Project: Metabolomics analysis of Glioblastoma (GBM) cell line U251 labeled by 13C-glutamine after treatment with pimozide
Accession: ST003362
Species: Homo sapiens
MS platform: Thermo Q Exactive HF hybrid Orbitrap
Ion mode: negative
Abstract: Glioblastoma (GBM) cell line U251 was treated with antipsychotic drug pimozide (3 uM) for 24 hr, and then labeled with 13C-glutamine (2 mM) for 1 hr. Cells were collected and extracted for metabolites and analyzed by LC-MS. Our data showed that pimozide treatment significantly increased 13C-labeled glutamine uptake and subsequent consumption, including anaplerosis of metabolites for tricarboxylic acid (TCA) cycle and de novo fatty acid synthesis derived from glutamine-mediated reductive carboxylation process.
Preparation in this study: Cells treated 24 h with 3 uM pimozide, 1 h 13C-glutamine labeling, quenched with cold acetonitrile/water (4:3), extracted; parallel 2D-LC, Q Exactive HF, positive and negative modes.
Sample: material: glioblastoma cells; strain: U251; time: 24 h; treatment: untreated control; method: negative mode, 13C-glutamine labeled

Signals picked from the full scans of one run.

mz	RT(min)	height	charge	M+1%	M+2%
134.865	1.03	8.7e6	-	-	-
132.868	1.03	8.0e6	-	-	-
132.068	1.03	4.5e6	-	-	-
136.863	1.03	2.9e6	-	-	-
102.957	1.04	1.8e7	1	1	31
112.986	1.04	1.9e6	-	-	-
208.037	1.04	6.8e6	-	-	-
278.829	1.04	4.7e6	-	-	-
265.995	1.04	4.4e6	-	-	-
276.832	1.04	3.7e6	-	-	-
325.948	1.04	2.7e6	-	-	-
323.954	1.04	2.6e6	-	-	-
220.871	1.04	2.4e6	-	-	-
218.874	1.04	2.4e6	-	-	-
280.826	1.04	2.3e6	-	-	-
210.034	1.04	1.9e6	-	-	-
336.788	1.04	1.8e6	-	-	-
110.899	1.04	5.8e6	-	-	-
156.043	1.04	5.0e6	1	3	34
558.594	1.04	1.8e6	-	-	-
268.800	1.05	3.2e7	-	-	-
270.797	1.05	2.0e7	-	-	-
266.804	1.05	2.0e7	-	-	-
326.759	1.05	9.6e6	-	-	-
328.756	1.05	7.9e6	-	-	-
284.774	1.05	7.8e6	-	-	-
212.839	1.05	6.8e6	-	-	-
272.795	1.05	6.5e6	-	-	-
286.772	1.05	5.3e6	-	-	-
384.718	1.05	4.3e6	-	-	-
386.715	1.05	4.0e6	-	-	-
342.733	1.05	3.4e6	-	-	-
442.676	1.05	3.3e6	-	-	-
502.632	1.05	3.0e6	-	-	-
560.591	1.05	2.7e6	-	-	-
344.730	1.05	2.6e6	-	-	-
226.816	1.05	2.3e6	-	-	-
460.647	1.05	2.3e6	-	-	-
500.635	1.05	2.3e6	1	15	-
446.670	1.05	2.3e6	-	-	-
400.692	1.05	2.3e6	-	-	-
388.712	1.05	2.2e6	-	-	-
288.769	1.05	2.0e6	-	-	-
382.721	1.05	2.0e6	-	-	-
402.689	1.05	2.0e6	-	-	-
576.565	1.05	2.0e6	-	-	-
458.650	1.05	1.9e6	-	-	-
562.588	1.05	1.9e6	-	-	-
518.606	1.05	1.8e6	-	-	-
173.104	1.05	1.8e6	-	-	-
340.736	1.05	1.7e6	-	-	-
324.762	1.05	4.9e6	-	-	-
282.777	1.05	4.8e6	-	-	-
444.673	1.05	3.4e6	-	-	-
330.753	1.05	3.4e6	-	-	-
176.010	1.05	3.3e6	-	-	-
504.629	1.05	2.2e6	-	-	-
330.801	1.05	2.1e6	-	-	-
272.842	1.05	2.1e6	-	-	-
328.804	1.05	1.7e6	-	-	-
92.928	1.05	2.2e8	-	-	-
94.925	1.05	1.5e8	-	-	-
96.922	1.05	2.5e7	-	-	-
150.887	1.05	2.3e7	-	-	-
210.842	1.05	1.4e7	-	-	-
208.845	1.05	1.1e7	-	-	-
108.902	1.05	8.7e6	-	-	-
154.881	1.05	7.7e6	-	-	-
152.884	1.05	2.2e7	-	-	-
224.819	1.06	1.8e6	-	-	-
129.994	1.06	2.6e6	-	-	-
305.867	1.06	1.9e6	-	-	-
131.992	1.06	1.8e6	-	-	-
165.040	1.07	4.6e6	-	-	-
225.019	1.07	3.3e6	-	-	-
227.016	1.07	3.3e6	-	-	-
215.033	1.07	2.8e7	1	7	30
170.997	1.07	4.8e6	-	-	-
245.043	1.07	3.1e6	-	-	-
154.062	1.07	2.5e6	-	-	-
406.876	1.07	1.8e6	-	-	-
283.945	1.07	4.5e6	-	-	-
290.958	1.07	4.4e6	-	-	-
285.941	1.07	2.9e6	-	-	-
346.921	1.07	1.9e6	-	-	-
217.047	1.08	2.4e6	-	-	-
195.051	1.08	1.5e7	1	7	-
288.962	1.08	6.1e6	-	-	-
325.114	1.08	2.3e6	-	-	-
268.976	1.08	1.8e6	-	-	-
228.996	1.08	1.8e6	-	-	-
151.063	1.08	2.5e8	1	0	1
146.046	1.08	1.7e8	1	6	3
149.056	1.08	2.8e7	-	-	-
231.003	1.08	1.8e7	-	-	-
106.069	1.08	1.4e7	-	-	-
225.986	1.08	1.3e7	1	10	30
102.056	1.08	1.1e7	1	6	4
150.060	1.08	8.6e6	-	-	-
233.000	1.08	6.1e6	-	-	-
207.014	1.08	4.1e6	-	-	-
105.066	1.08	1.7e6	-	-	-
133.052	1.08	1.8e7	-	-	-
173.045	1.08	3.4e6	1	12	-
320.097	1.08	3.0e6	-	-	-
168.028	1.08	2.4e6	-	-	-
275.124	1.08	2.4e6	1	10	-
246.977	1.08	2.3e6	-	-	-
131.045	1.08	2.2e6	-	-	-
150.079	1.08	5.2e7	-	-	-
209.021	1.08	3.8e7	-	-	-
204.004	1.08	2.6e7	1	7	31
128.035	1.08	1.3e7	1	7	2
211.018	1.08	1.2e7	-	-	-
186.055	1.08	3.1e6	-	-	-
266.980	1.08	2.7e6	-	-	-
342.079	1.08	1.9e6	-	-	-
224.995	1.08	1.9e6	-	-	-
124.007	1.09	5.5e6	-	-	-
145.062	1.09	2.3e6	-	-	-
261.963	1.09	1.9e6	-	-	-
181.966	1.09	1.6e6	-	-	-
189.052	1.09	1.8e6	-	-	-
118.051	1.09	1.4e7	1	5	-
135.030	1.09	1.4e7	1	5	-
132.030	1.09	7.0e6	-	-	-
132.946	1.09	6.2e6	-	-	-
136.044	1.09	4.4e6	-	-	-
166.975	1.09	2.3e6	-	-	-
61.988	1.10	9.6e6	-	-	-
80.975	1.10	3.1e6	-	-	-
212.887	1.10	2.8e6	-	-	-
96.970	1.11	2.0e7	-	-	-
154.928	1.11	1.0e7	-	-	-
156.925	1.11	3.5e6	-	-	-
134.943	1.11	2.1e6	-	-	-
214.884	1.11	2.0e6	-	-	-
184.986	1.11	1.8e6	-	-	-
164.039	1.12	2.1e6	-	-	-
271.021	1.12	3.7e6	-	-	-
384.080	1.12	2.0e6	-	-	-
266.005	1.12	1.8e6	-	-	-
78.959	1.13	3.8e6	-	-	-
210.028	1.14	1.5e7	-	-	-
267.988	1.14	3.1e6	-	-	-
232.010	1.14	2.2e6	-	-	-
481.977	1.14	2.7e6	-	-	-
160.842	1.16	2.5e8	-	-	-
162.839	1.16	2.3e8	-	-	-
164.836	1.16	7.3e7	-	-	-
161.842	1.16	5.3e6	-	-	-
256.059	1.16	4.0e6	-	-	-
579.027	1.16	6.3e6	1	18	3
601.008	1.16	2.3e6	1	16	-
165.836	1.17	1.7e6	-	-	-
565.047	1.18	1.2e7	1	18	5
402.994	1.18	6.5e6	1	10	-
587.029	1.18	3.7e6	1	19	-
402.011	1.18	3.7e6	-	-	-
168.991	1.18	2.0e6	-	-	-
158.847	1.18	1.4e7	-	-	-
166.833	1.19	7.9e6	-	-	-
163.839	1.19	5.1e6	-	-	-
281.914	1.19	1.9e6	-	-	-
308.098	1.21	4.3e6	-	-	-
193.816	1.21	2.6e6	-	-	-
197.808	1.21	5.3e7	-	-	-
195.811	1.21	4.4e7	-	-	-
199.805	1.21	2.6e7	-	-	-
201.802	1.21	5.7e6	-	-	-
105.019	1.23	2.5e6	-	-	-
127.051	1.24	1.8e6	-	-	-
271.999	1.24	9.6e6	1	7	3
256.059	1.24	8.0e6	1	8	29
287.052	1.24	4.2e6	1	12	-
293.982	1.24	2.6e6	1	5	-
104.954	1.24	2.2e6	-	-	-
102.957	1.25	6.8e6	-	-	-
155.874	1.25	1.7e6	-	-	-
130.062	1.27	1.3e7	1	5	-
88.040	1.27	8.8e6	1	3	-
166.039	1.27	6.0e6	1	6	35
188.021	1.27	3.4e6	1	5	35
218.817	1.27	4.2e6	1	2	100
178.880	1.27	2.9e6	-	-	-
183.848	1.28	7.9e6	-	-	-
185.845	1.28	5.2e6	1	3	19
606.074	1.29	6.8e7	1	21	7
628.056	1.29	1.7e7	-	-	-
628.558	1.29	2.2e6	-	-	-
142.051	1.30	1.8e6	1	8	-
160.062	1.30	4.9e7	1	6	1
176.056	1.30	1.3e7	1	7	-
203.067	1.30	6.3e6	-	-	-
218.020	1.30	2.2e6	1	7	34
629.060	1.30	3.3e6	-	-	-
158.046	1.30	2.7e6	-	-	-
686.016	1.30	2.5e6	-	-	-
192.034	1.31	3.6e6	1	8	4
347.075	1.31	1.9e6	1	13	31
